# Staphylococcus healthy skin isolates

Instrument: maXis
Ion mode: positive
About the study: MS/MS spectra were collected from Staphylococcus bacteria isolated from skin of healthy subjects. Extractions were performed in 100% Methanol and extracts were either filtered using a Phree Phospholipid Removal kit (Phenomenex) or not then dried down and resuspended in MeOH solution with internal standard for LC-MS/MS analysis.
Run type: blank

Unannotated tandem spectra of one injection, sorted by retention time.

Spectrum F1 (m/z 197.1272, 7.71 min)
82.951 10;
91.047 10;
105.069 11;
169.133 15;
197.125 100

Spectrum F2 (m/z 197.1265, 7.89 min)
100.075 7;
154.067 7;
169.121 14;
170.125 5;
197.125 100

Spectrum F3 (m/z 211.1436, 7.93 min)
86.098 8;
114.089 6;
183.146 8;
211.140 100

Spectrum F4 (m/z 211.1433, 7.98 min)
86.095 26;
177.083 25;
183.142 14;
192.143 14;
193.194 19;
211.141 100

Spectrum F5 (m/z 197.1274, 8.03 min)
82.946 6;
91.057 8;
126.037 9;
197.125 100

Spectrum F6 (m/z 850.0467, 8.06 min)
135.078 9;
233.992 8;
235.980 11;
252.905 10;
297.926 9;
319.941 22;
325.212 8;
337.938 7;
356.937 8;
391.934 8;
411.942 7;
431.836 9;
442.863 7;
451.954 8;
523.953 14;
563.952 14;
675.983 18;
694.000 8;
804.966 8;
807.915 15;
807.987 100;
808.987 16

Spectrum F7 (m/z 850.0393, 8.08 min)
198.861 5;
218.081 10;
221.957 6;
280.791 4;
296.977 5;
299.928 4;
312.780 4;
359.943 5;
361.902 5;
454.955 5;
483.947 5;
503.912 6;
543.962 7;
675.978 19;
790.978 5;
807.767 9;
807.802 9;
807.915 13;
807.989 100;
808.898 6;
808.993 21;
850.048 53

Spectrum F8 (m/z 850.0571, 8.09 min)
236.962 7;
251.065 6;
289.944 6;
299.926 6;
311.290 7;
329.986 5;
359.924 6;
359.946 9;
370.979 8;
412.927 6;
515.898 7;
543.954 7;
544.966 9;
563.977 6;
583.991 9;
675.759 6;
675.991 14;
807.897 6;
807.997 100;
809.006 19;
810.008 12;
850.052 49

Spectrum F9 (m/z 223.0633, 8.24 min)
137.964 13;
160.960 15;
177.958 16;
184.902 20;
190.998 26;
196.963 25;
200.976 19;
201.967 19;
209.007 22;
223.065 100

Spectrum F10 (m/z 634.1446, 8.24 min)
223.068 6;
224.049 5;
249.987 5;
255.019 7;
285.010 8;
287.986 6;
301.064 15;
306.006 6;
357.073 11;
358.067 6;
359.081 6;
360.026 8;
372.097 7;
373.091 12;
374.104 21;
374.363 5;
375.096 11;
445.115 6;
447.138 7;
553.319 5;
579.169 7;
634.152 100

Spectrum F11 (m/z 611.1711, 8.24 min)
167.049 7;
207.032 10;
223.059 31;
250.969 12;
267.009 9;
268.980 8;
285.003 33;
297.086 7;
298.078 7;
299.032 7;
299.059 10;
342.987 8;
355.061 49;
356.069 17;
357.060 11;
359.022 26;
371.019 7;
371.103 100;
372.085 9;
372.108 15;
373.106 9;
445.112 18

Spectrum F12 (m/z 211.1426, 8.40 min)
211.079 12;
211.109 13;
211.146 100;
211.261 3

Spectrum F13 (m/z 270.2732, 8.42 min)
269.164 4;
270.279 100

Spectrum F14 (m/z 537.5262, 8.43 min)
141.160 5;
183.011 5;
190.899 5;
193.159 4;
216.918 4;
223.033 4;
238.034 7;
256.254 4;
281.289 12;
282.236 9;
282.274 80;
283.241 4;
283.279 28;
284.823 4;
299.305 26;
300.304 6;
310.310 4;
371.098 4;
374.087 4;
453.219 4;
535.481 4;
537.534 100

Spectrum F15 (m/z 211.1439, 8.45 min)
120.090 27;
183.150 58;
184.156 100

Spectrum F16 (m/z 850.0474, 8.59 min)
156.952 5;
181.931 5;
190.904 13;
238.967 5;
245.945 6;
249.906 6;
359.942 10;
451.952 8;
471.959 7;
472.964 7;
541.297 5;
543.962 10;
551.993 5;
563.955 16;
655.955 5;
675.931 11;
675.985 15;
807.835 6;
807.995 100;
809.009 15;
812.840 5;
850.046 57

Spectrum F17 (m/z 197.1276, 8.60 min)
91.055 10;
98.061 9;
169.132 13;
197.131 100

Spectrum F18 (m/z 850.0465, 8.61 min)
222.867 6;
236.963 11;
299.932 9;
320.891 6;
328.970 8;
337.940 6;
339.945 7;
359.960 8;
391.896 6;
413.247 8;
451.951 7;
486.925 8;
543.964 9;
563.957 10;
563.986 7;
583.953 7;
655.983 7;
675.954 10;
675.994 24;
808.004 100;
808.995 28;
850.055 32

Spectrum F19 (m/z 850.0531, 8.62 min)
175.993 13;
197.120 9;
219.115 8;
228.915 9;
249.895 12;
332.983 7;
337.938 7;
339.929 8;
409.206 8;
441.973 10;
524.003 7;
564.971 11;
583.980 12;
655.996 13;
675.936 9;
675.992 21;
807.780 9;
807.995 100;
808.192 7;
808.998 26;
810.024 8;
850.050 80

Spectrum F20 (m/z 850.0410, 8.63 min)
202.867 5;
219.901 6;
226.906 5;
227.928 9;
234.966 6;
245.937 7;
248.917 5;
298.916 6;
317.949 6;
320.943 6;
370.980 7;
451.942 5;
460.988 7;
543.968 11;
563.954 5;
655.914 4;
675.959 16;
807.852 7;
807.995 100;
808.972 20;
809.018 12;
850.046 51

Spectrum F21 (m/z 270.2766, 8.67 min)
211.139 11;
270.276 100

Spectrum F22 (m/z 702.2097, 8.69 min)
223.066 46;
225.044 26;
281.049 20;
283.036 14;
285.009 55;
286.005 18;
297.074 14;
299.062 55;
301.065 15;
343.001 16;
355.067 86;
356.074 16;
357.065 31;
359.028 40;
371.099 100;
372.101 33;
373.087 35;
429.086 19;
430.082 15;
445.117 54;
446.119 33;
447.122 15

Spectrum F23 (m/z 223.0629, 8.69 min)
103.035 18;
164.068 18;
177.957 8;
182.878 16;
190.992 8;
196.964 15;
198.986 15;
201.117 6;
209.000 25;
209.060 6;
223.062 100

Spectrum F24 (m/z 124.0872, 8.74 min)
83.060 6;
124.087 100

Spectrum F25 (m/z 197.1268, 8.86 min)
84.930 4;
91.055 6;
169.136 15;
178.058 5;
197.125 100

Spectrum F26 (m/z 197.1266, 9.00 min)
137.085 5;
169.131 13;
170.131 2;
197.126 100

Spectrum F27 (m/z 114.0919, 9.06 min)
96.078 19;
114.091 100

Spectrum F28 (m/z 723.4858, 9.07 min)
327.076 19;
383.146 28;
384.146 12;
439.199 54;
440.190 22;
495.200 8;
495.268 63;
496.265 28;
551.244 9;
551.328 63;
552.285 6;
552.328 19;
607.390 47;
608.395 15;
663.366 12;
663.452 100;
664.373 9;
664.458 43;
665.463 18;
685.434 53;
686.413 11;
686.445 8

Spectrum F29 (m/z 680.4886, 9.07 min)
225.935 10;
251.049 8;
327.067 20;
383.126 19;
384.149 10;
439.203 27;
440.211 17;
495.266 28;
496.242 12;
496.287 18;
551.282 13;
551.327 46;
552.327 18;
597.964 7;
599.962 10;
607.390 16;
608.349 9;
608.395 10;
639.992 11;
663.339 9;
663.453 100;
664.461 19

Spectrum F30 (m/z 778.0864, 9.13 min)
223.931 14;
286.007 20;
297.942 13;
299.059 18;
355.058 21;
356.067 14;
359.017 17;
371.090 38;
372.095 19;
429.910 12;
445.122 38;
446.125 33;
447.118 14;
504.117 15;
506.094 12;
541.972 21;
561.980 26;
693.896 15;
693.984 100;
695.006 27;
736.045 22;
778.078 45

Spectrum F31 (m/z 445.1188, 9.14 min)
149.003 11;
149.027 15;
149.041 13;
162.907 12;
167.044 17;
223.062 15;
225.044 10;
267.006 9;
277.248 13;
332.974 9;
341.018 9;
357.014 9;
359.027 77;
360.007 13;
360.033 35;
361.129 10;
429.087 100;
430.018 13;
430.086 32;
431.079 11;
443.233 11;
443.383 8

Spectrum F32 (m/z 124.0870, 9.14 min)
116.374 15;
124.086 100

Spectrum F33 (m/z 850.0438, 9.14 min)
212.913 5;
245.941 8;
248.900 5;
299.933 7;
451.936 5;
563.982 9;
583.946 5;
675.982 16;
807.832 4;
807.923 10;
808.001 100;
809.004 22

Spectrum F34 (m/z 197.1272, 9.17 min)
169.135 14;
197.128 100

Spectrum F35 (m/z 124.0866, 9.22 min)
124.089 100

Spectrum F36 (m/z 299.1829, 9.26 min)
111.071 8;
251.053 16;
299.181 100

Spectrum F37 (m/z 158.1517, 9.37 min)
158.147 100;
158.422 5

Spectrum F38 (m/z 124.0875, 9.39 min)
123.078 9;
123.094 15;
124.007 5;
124.059 6;
124.086 100

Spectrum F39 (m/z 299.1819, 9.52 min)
200.158 18;
216.027 16;
254.189 14;
297.078 12;
297.244 11;
299.183 100

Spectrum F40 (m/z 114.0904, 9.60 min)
113.068 11;
114.092 100;
114.290 5

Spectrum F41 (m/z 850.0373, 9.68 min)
132.103 4;
149.049 4;
227.901 4;
247.002 6;
247.897 7;
269.202 4;
298.952 5;
299.082 5;
368.972 4;
371.102 7;
454.934 4;
471.940 7;
563.930 4;
655.940 5;
655.991 7;
675.984 6;
693.992 6;
807.856 7;
807.886 8;
807.998 100;
808.992 18;
810.015 7

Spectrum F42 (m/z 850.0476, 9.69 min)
236.954 6;
267.015 6;
271.075 5;
299.061 16;
355.072 11;
359.935 6;
371.099 15;
373.081 7;
417.016 6;
495.951 5;
503.949 5;
523.863 5;
563.973 6;
564.966 5;
655.960 6;
676.012 16;
695.986 7;
807.897 13;
808.007 100;
809.013 17;
809.999 7;
850.051 36

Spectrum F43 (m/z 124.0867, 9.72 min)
116.970 6;
124.086 100

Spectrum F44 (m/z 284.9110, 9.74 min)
174.867 9;
176.863 15;
192.871 13;
202.865 10;
203.867 16;
209.145 14;
217.060 16;
233.885 14;
235.904 9;
243.883 31;
249.171 8;
251.905 10;
258.880 18;
261.839 16;
261.894 100;
262.898 9;
263.870 10;
266.219 8;
279.897 33;
280.892 18;
281.903 15;
283.107 13

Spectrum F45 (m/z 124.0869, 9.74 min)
115.966 4;
124.087 100

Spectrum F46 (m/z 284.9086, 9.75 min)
155.106 12;
192.875 20;
202.859 11;
210.893 10;
217.872 22;
220.864 14;
228.890 11;
230.886 31;
231.873 17;
233.166 13;
233.894 33;
234.900 16;
243.787 10;
243.875 21;
248.247 12;
256.889 18;
261.896 55;
262.847 12;
263.860 10;
263.895 21;
279.903 100;
281.896 37

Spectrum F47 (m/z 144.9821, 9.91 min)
121.967 71;
144.984 100

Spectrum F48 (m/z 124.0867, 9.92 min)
123.092 8;
123.965 6;
124.037 12;
124.087 100

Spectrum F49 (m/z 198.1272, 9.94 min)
91.056 100;
165.063 16;
181.080 9

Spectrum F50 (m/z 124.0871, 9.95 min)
81.944 8;
98.962 3;
102.957 11;
115.963 53;
116.950 6;
116.967 22;
119.960 5;
124.089 100

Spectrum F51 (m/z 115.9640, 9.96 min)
106.944 6;
107.024 7;
111.075 2;
115.965 100
